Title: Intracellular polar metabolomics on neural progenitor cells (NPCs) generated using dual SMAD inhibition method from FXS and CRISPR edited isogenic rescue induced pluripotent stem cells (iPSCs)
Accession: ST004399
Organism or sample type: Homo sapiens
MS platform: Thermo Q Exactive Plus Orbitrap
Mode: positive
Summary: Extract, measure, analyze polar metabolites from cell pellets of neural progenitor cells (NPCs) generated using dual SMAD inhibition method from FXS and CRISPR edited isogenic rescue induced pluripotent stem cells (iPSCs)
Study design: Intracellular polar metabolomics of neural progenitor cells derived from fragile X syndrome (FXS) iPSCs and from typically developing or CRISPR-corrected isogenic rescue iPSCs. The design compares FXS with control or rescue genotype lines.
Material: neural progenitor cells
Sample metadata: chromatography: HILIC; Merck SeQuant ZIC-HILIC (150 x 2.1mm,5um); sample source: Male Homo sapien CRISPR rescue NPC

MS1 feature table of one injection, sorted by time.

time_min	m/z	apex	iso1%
6.63	127.039	7.7e4	-
6.63	157.170	7.4e4	-
6.63	365.105	6.5e4	-
6.63	249.144	6.3e4	-
6.63	234.133	6.1e4	-
6.63	405.199	4.6e4	-
6.63	245.149	4.2e4	-
6.65	136.075	3.6e5	-
6.65	222.116	1.2e5	-
6.65	185.128	1.1e5	-
6.65	103.123	7.3e4	-
6.65	82.066	7.0e4	-
6.65	220.108	6.4e4	-
6.65	106.053	5.8e4	-
6.68	236.072	1.0e5	-
6.68	378.132	1.0e5	-
6.68	128.143	7.7e4	-
6.68	297.079	6.0e4	-
6.68	200.237	6.0e4	-
6.70	194.048	2.7e5	-
6.70	223.165	1.9e5	-
6.70	116.030	1.8e5	-
6.70	116.110	1.6e5	-
6.70	248.233	9.4e4	-
6.70	327.158	8.6e4	-
6.70	280.186	8.2e4	-
6.70	71.063	6.7e4	-
6.70	259.190	6.0e4	-
6.73	116.058	3.7e5	-
6.73	116.083	3.6e5	-
6.73	116.076	3.1e5	-
6.73	116.077	2.7e5	-
6.73	191.186	1.6e5	-
6.73	255.155	1.6e5	-
6.73	225.144	1.2e5	-
6.73	140.126	1.1e5	-
6.73	209.149	9.5e4	-
6.73	136.112	9.1e4	-
6.73	120.081	6.5e4	-
6.73	140.107	5.7e4	-
6.75	230.149	1.9e5	-
6.75	116.031	1.7e5	-
6.75	116.111	1.6e5	-
6.75	214.099	1.3e5	-
6.75	116.054	1.2e5	-
6.75	138.055	1.2e5	-
6.75	116.087	1.2e5	-
6.75	252.191	1.1e5	-
6.75	283.132	1.1e5	-
6.75	210.112	9.2e4	-
6.75	371.122	9.0e4	-
6.75	162.091	8.8e4	-
6.75	144.927	8.6e4	-
6.75	206.129	8.4e4	-
6.75	147.149	7.4e4	-
6.75	178.086	7.3e4	-
6.75	153.121	6.6e4	-
6.75	156.102	6.4e4	-
6.75	209.128	6.4e4	-
6.75	134.071	6.4e4	-
6.75	221.017	5.8e4	-
6.75	277.137	5.6e4	-
6.75	211.144	5.2e4	-
6.75	184.073	5.1e4	-
6.77	146.117	4.2e5	-
6.77	144.113	3.5e5	-
6.77	119.049	3.4e5	-
6.77	241.154	2.0e5	-
6.77	222.112	1.6e5	-
6.77	116.081	1.5e5	-
6.77	235.080	1.4e5	-
6.77	111.044	1.3e5	-
6.77	247.106	1.2e5	-
6.77	144.138	1.2e5	-
6.77	161.128	8.8e4	-
6.77	103.087	8.5e4	-
6.77	121.065	8.0e4	-
6.77	114.128	7.6e4	-
6.77	155.137	6.5e4	-
6.77	164.070	5.4e4	-
6.80	150.077	2.2e5	-
6.80	132.149	1.7e5	-
6.80	178.133	1.7e5	-
6.80	184.144	1.1e5	-
6.80	116.090	8.1e4	-
6.80	216.084	6.8e4	-
6.80	225.123	6.2e4	-
6.82	123.044	4.3e5	-
6.82	91.055	3.3e5	-
6.82	198.079	3.2e5	-
6.82	146.165	3.1e5	-
6.82	147.044	2.5e5	-
6.82	226.045	2.2e5	-
6.82	198.112	1.9e5	-
6.82	153.138	1.7e5	-
6.82	168.113	1.6e5	-
6.82	118.091	1.5e5	-
6.82	193.154	1.5e5	-
6.82	119.118	1.4e5	-
6.82	416.373	1.3e5	-
6.82	239.160	1.3e5	-
6.82	118.134	1.1e5	-
6.82	142.106	1.1e5	-
6.82	142.086	1.1e5	-
6.82	268.186	1.0e5	-
6.82	112.112	8.7e4	-
6.82	200.139	8.4e4	-
6.82	216.123	8.3e4	-
6.82	365.157	7.9e4	-
6.82	139.098	7.8e4	-
6.82	89.071	7.5e4	-
6.82	177.095	6.1e4	-
6.82	154.053	5.9e4	-
6.82	83.050	5.4e4	-
6.84	158.129	3.0e5	-
6.84	95.049	9.6e4	-
6.84	158.165	9.6e4	-
6.84	257.113	7.3e4	-
6.84	186.160	7.1e4	-
6.84	176.139	6.5e4	-
6.84	257.258	6.5e4	-
6.84	206.102	6.3e4	-
6.84	292.186	6.2e4	-
6.84	188.139	5.9e4	-
6.84	190.050	5.1e4	-
6.87	237.196	1.2e5	-
6.87	137.082	1.1e5	-
6.87	183.079	8.9e4	-
6.87	136.097	7.5e4	-
6.87	146.154	7.5e4	-
6.87	313.175	7.0e4	-
6.87	172.144	5.9e4	-
6.89	212.084	8.8e4	-
6.89	130.050	7.2e4	-
6.89	130.097	7.2e4	-
6.89	445.164	6.8e4	-
6.89	246.112	6.5e4	-
6.89	163.112	6.0e4	-
6.89	72.045	5.8e4	-
6.92	105.045	1.1e5	-
6.92	332.331	9.6e4	-
6.92	141.051	9.3e4	-
6.92	278.903	7.6e4	-
6.94	128.118	4.0e5	-
6.94	164.118	2.0e5	-
6.94	202.155	7.0e4	-
6.96	97.992	3.4e5	-
6.96	255.101	1.4e5	-
6.96	124.040	1.0e5	-
6.96	270.109	5.6e4	-
6.99	179.154	1.1e5	-
6.99	264.191	1.0e5	-
6.99	239.248	8.5e4	-
6.99	229.154	8.2e4	-
6.99	220.133	7.8e4	-
6.99	223.107	6.9e4	-
6.99	160.901	6.5e4	-
6.99	383.217	6.3e4	-
6.99	196.144	6.2e4	-
6.99	174.149	4.7e4	-
7.01	207.017	7.6e4	-
7.01	177.138	7.4e4	-
7.01	146.093	7.1e4	-
7.01	161.092	5.7e4	-
7.01	228.170	4.7e4	-
7.04	125.038	1.4e5	-
7.06	166.097	4.2e5	-
7.06	146.129	2.0e5	-
7.06	350.101	9.3e4	-
7.06	82.014	8.8e4	-
7.06	119.060	8.6e4	-
7.06	196.097	8.2e4	-
7.06	164.070	6.7e4	-
7.06	149.107	6.4e4	-
7.08	160.181	1.0e5	-
7.08	103.039	9.2e4	-
7.08	242.284	7.1e4	-
7.08	161.071	6.3e4	-
7.08	708.510	6.1e4	-
7.08	388.253	5.6e4	-
7.11	167.154	3.0e5	-
7.11	263.196	2.1e5	-
7.11	163.109	1.1e5	-
7.11	87.047	1.1e5	-
7.11	183.160	8.5e4	-
7.11	120.081	7.3e4	-
7.11	200.058	5.2e4	-
7.11	132.056	5.1e4	-
7.13	810.131	6.5e4	-
7.13	156.990	6.3e4	-
7.13	156.138	4.9e4	-
7.15	105.122	1.6e5	-
7.15	294.202	1.6e5	-
7.15	203.052	8.4e4	-
7.15	375.937	6.9e4	-
7.15	149.082	5.4e4	-
7.18	89.108	2.4e5	-
7.18	146.108	2.3e5	-
7.18	146.104	1.2e5	-
7.18	183.149	1.0e5	-
